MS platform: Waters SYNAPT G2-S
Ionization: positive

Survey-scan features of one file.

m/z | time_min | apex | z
182.983 | 12.50 | 5.1e2 | -
1071.639 | 12.50 | 4.8e2 | -
432.286 | 12.50 | 4.2e2 | -
904.363 | 12.50 | 3.8e2 | -
617.065 | 12.62 | 5.0e2 | -
857.795 | 12.68 | 5.5e2 | -
834.868 | 12.72 | 3.3e2 | -
186.053 | 12.87 | 5.4e2 | -
678.578 | 12.93 | 5.1e2 | -
268.262 | 12.93 | 4.8e2 | -
321.132 | 12.93 | 4.6e2 | -
1071.629 | 12.97 | 5.5e2 | -
904.870 | 12.97 | 5.1e2 | -
162.107 | 12.97 | 4.4e2 | -
348.328 | 12.97 | 3.9e2 | -
858.006 | 13.02 | 5.0e2 | -
1071.258 | 13.02 | 3.6e2 | -
158.159 | 13.15 | 3.8e2 | -
724.159 | 13.24 | 5.4e2 | -
318.280 | 13.43 | 5.3e2 | -
245.231 | 13.49 | 5.3e2 | -
318.280 | 15.01 | 5.0e2 | -
283.175 | 15.13 | 5.0e2 | -
306.307 | 15.13 | 4.9e2 | -
261.130 | 15.13 | 4.7e2 | -
327.203 | 15.16 | 5.4e2 | -
752.252 | 15.16 | 3.4e2 | -
516.255 | 15.20 | 4.5e2 | -
320.295 | 15.20 | 2.8e2 | -
99.085 | 15.20 | 2.3e2 | -
349.186 | 15.23 | 3.0e2 | -
141.133 | 15.26 | 3.1e2 | -
663.474 | 15.26 | 2.9e2 | -
460.489 | 15.29 | 4.7e2 | -
394.447 | 15.29 | 4.0e2 | -
89.101 | 15.29 | 3.7e2 | -
75.085 | 15.29 | 2.9e2 | -
121.033 | 15.35 | 4.9e2 | -
130.135 | 15.35 | 3.5e2 | -
239.146 | 15.35 | 3.3e2 | -
838.263 | 15.35 | 2.7e2 | -
848.305 | 15.38 | 2.9e2 | -
781.171 | 15.38 | 2.8e2 | -
731.158 | 15.41 | 5.5e2 | -
381.256 | 15.41 | 4.5e2 | -
504.121 | 15.41 | 4.4e2 | -
283.046 | 15.41 | 4.4e2 | -
607.484 | 15.41 | 3.7e2 | -
364.326 | 15.41 | 3.0e2 | -
772.267 | 15.41 | 2.7e2 | -
416.043 | 15.45 | 5.6e2 | -
607.490 | 15.45 | 4.5e2 | -
364.323 | 15.45 | 3.5e2 | -
231.248 | 15.45 | 3.0e2 | -
745.573 | 15.45 | 2.7e2 | -
608.405 | 15.45 | 2.6e2 | -
348.332 | 15.48 | 4.0e2 | -
362.312 | 15.48 | 3.6e2 | -
358.374 | 15.48 | 2.9e2 | -
539.252 | 15.48 | 2.2e2 | -
368.430 | 15.53 | 5.2e2 | -
476.315 | 15.53 | 3.3e2 | -
183.108 | 15.53 | 3.0e2 | -
331.214 | 15.53 | 2.7e2 | -
913.288 | 15.53 | 2.7e2 | -
453.215 | 15.53 | 2.7e2 | -
1072.354 | 15.53 | 2.1e2 | -
614.197 | 15.53 | 2.1e2 | -
489.066 | 15.57 | 3.9e2 | -
277.103 | 15.57 | 3.7e2 | -
156.036 | 15.57 | 3.2e2 | -
409.190 | 15.57 | 3.1e2 | -
501.293 | 15.57 | 2.7e2 | -
515.244 | 15.57 | 2.4e2 | -
211.103 | 15.57 | 1.9e2 | -
346.349 | 15.57 | 1.5e2 | -
635.523 | 15.60 | 4.0e2 | -
844.276 | 15.60 | 3.4e2 | -
460.493 | 15.60 | 3.3e2 | -
388.257 | 15.60 | 2.6e2 | -
596.217 | 15.60 | 2.4e2 | -
711.235 | 15.60 | 2.4e2 | -
103.949 | 15.60 | 2.3e2 | -
846.286 | 15.63 | 5.1e2 | 1
261.128 | 15.63 | 4.0e2 | -
936.327 | 15.63 | 3.2e2 | -
860.304 | 15.63 | 3.1e2 | -
607.586 | 15.63 | 1.8e2 | -
268.978 | 15.67 | 4.4e2 | -
856.195 | 15.67 | 3.4e2 | 1
402.413 | 15.67 | 3.1e2 | -
270.315 | 15.67 | 2.5e2 | -
920.308 | 15.70 | 4.3e2 | -
929.237 | 15.70 | 3.8e2 | -
215.253 | 15.70 | 3.0e2 | -
181.028 | 15.70 | 2.9e2 | -
577.142 | 15.70 | 2.6e2 | -
815.240 | 15.70 | 1.4e2 | -
132.095 | 15.75 | 2.5e2 | -
891.268 | 15.75 | 2.4e2 | -
651.168 | 15.75 | 2.4e2 | -
640.608 | 15.75 | 2.1e2 | -
308.027 | 15.75 | 1.9e2 | -
892.284 | 15.75 | 1.8e2 | -
775.614 | 15.75 | 1.5e2 | -
934.332 | 15.79 | 5.1e2 | 1
133.079 | 15.79 | 3.7e2 | -
677.532 | 15.79 | 3.5e2 | -
516.251 | 15.79 | 3.1e2 | -
763.233 | 15.79 | 2.4e2 | -
59.053 | 15.79 | 2.2e2 | -
237.076 | 15.82 | 5.6e2 | -
371.068 | 15.82 | 5.4e2 | -
921.314 | 15.82 | 4.9e2 | 1
1132.356 | 15.82 | 3.4e2 | -
297.049 | 15.82 | 3.3e2 | -
305.156 | 15.82 | 2.9e2 | -
965.294 | 15.82 | 2.6e2 | -
1011.353 | 15.82 | 2.5e2 | -
889.265 | 15.82 | 2.1e2 | -
181.104 | 15.82 | 1.9e2 | -
445.092 | 15.85 | 4.2e2 | -
171.145 | 15.85 | 2.5e2 | -
893.276 | 15.85 | 2.4e2 | -
1009.369 | 15.85 | 2.2e2 | -
733.597 | 15.89 | 4.2e2 | -
100.105 | 15.89 | 3.5e2 | -
966.293 | 15.89 | 3.3e2 | 1
1006.244 | 15.89 | 2.2e2 | -
149.018 | 15.89 | 1.8e2 | -
1010.352 | 15.92 | 4.4e2 | -
964.290 | 15.92 | 3.8e2 | -
773.636 | 15.92 | 2.3e2 | -
827.681 | 15.92 | 2.3e2 | -
259.280 | 15.92 | 1.9e2 | -
256.261 | 15.92 | 1.9e2 | -
223.060 | 15.97 | 5.5e2 | -
326.965 | 15.97 | 3.8e2 | -
913.708 | 15.97 | 1.9e2 | -
1008.354 | 16.01 | 3.6e2 | -
987.315 | 16.04 | 5.1e2 | -
400.991 | 16.04 | 3.8e2 | -
460.483 | 16.04 | 3.0e2 | -
120.976 | 16.04 | 2.9e2 | -
1041.312 | 16.04 | 2.3e2 | -
572.619 | 16.04 | 1.4e2 | -
873.299 | 16.07 | 5.2e2 | -
371.105 | 16.07 | 4.8e2 | -
1071.366 | 16.07 | 4.5e2 | -
1038.319 | 16.07 | 4.3e2 | -
1005.240 | 16.07 | 3.4e2 | -
265.019 | 16.07 | 3.2e2 | -
1026.347 | 16.07 | 2.9e2 | -
963.292 | 16.07 | 2.7e2 | -
1085.380 | 16.07 | 2.6e2 | -
1082.388 | 16.07 | 2.1e2 | -
343.019 | 16.11 | 5.2e2 | -
827.691 | 16.11 | 4.0e2 | -
297.045 | 16.11 | 4.0e2 | -
893.739 | 16.11 | 3.9e2 | -
1040.330 | 16.11 | 3.0e2 | -
997.345 | 16.11 | 2.3e2 | -
814.672 | 16.14 | 5.1e2 | -
839.687 | 16.14 | 4.8e2 | 1
505.117 | 16.14 | 4.4e2 | -
761.635 | 16.14 | 3.7e2 | 1
326.967 | 16.14 | 3.4e2 | -
212.235 | 16.14 | 3.1e2 | -
706.157 | 16.14 | 3.0e2 | -
243.287 | 16.14 | 2.0e2 | -
1040.312 | 16.20 | 5.0e2 | -
1112.347 | 16.20 | 4.4e2 | -
358.371 | 16.20 | 3.8e2 | -
1037.311 | 16.20 | 3.5e2 | -
1039.310 | 16.20 | 3.1e2 | -
219.184 | 16.20 | 2.8e2 | -
830.710 | 16.20 | 2.8e2 | -
432.095 | 16.20 | 2.4e2 | -
865.700 | 16.20 | 2.2e2 | -
1171.374 | 16.20 | 1.9e2 | -
915.715 | 16.23 | 5.0e2 | 1
516.255 | 16.23 | 3.9e2 | -
1135.347 | 16.23 | 3.5e2 | -
1072.353 | 16.23 | 3.3e2 | -
891.715 | 16.23 | 3.3e2 | 1
943.349 | 16.23 | 2.6e2 | -
91.047 | 16.23 | 2.2e2 | -
775.641 | 16.26 | 4.4e2 | -
1039.323 | 16.26 | 4.1e2 | -
1143.384 | 16.26 | 3.9e2 | -
834.788 | 16.26 | 3.8e2 | -
853.703 | 16.26 | 3.5e2 | -
523.611 | 16.26 | 3.2e2 | -
371.231 | 16.26 | 3.2e2 | -
820.762 | 16.26 | 2.3e2 | -
261.129 | 16.26 | 2.2e2 | -
867.707 | 16.29 | 5.6e2 | -
1070.359 | 16.29 | 5.0e2 | -
868.721 | 16.29 | 4.8e2 | -
1114.346 | 16.29 | 3.6e2 | -
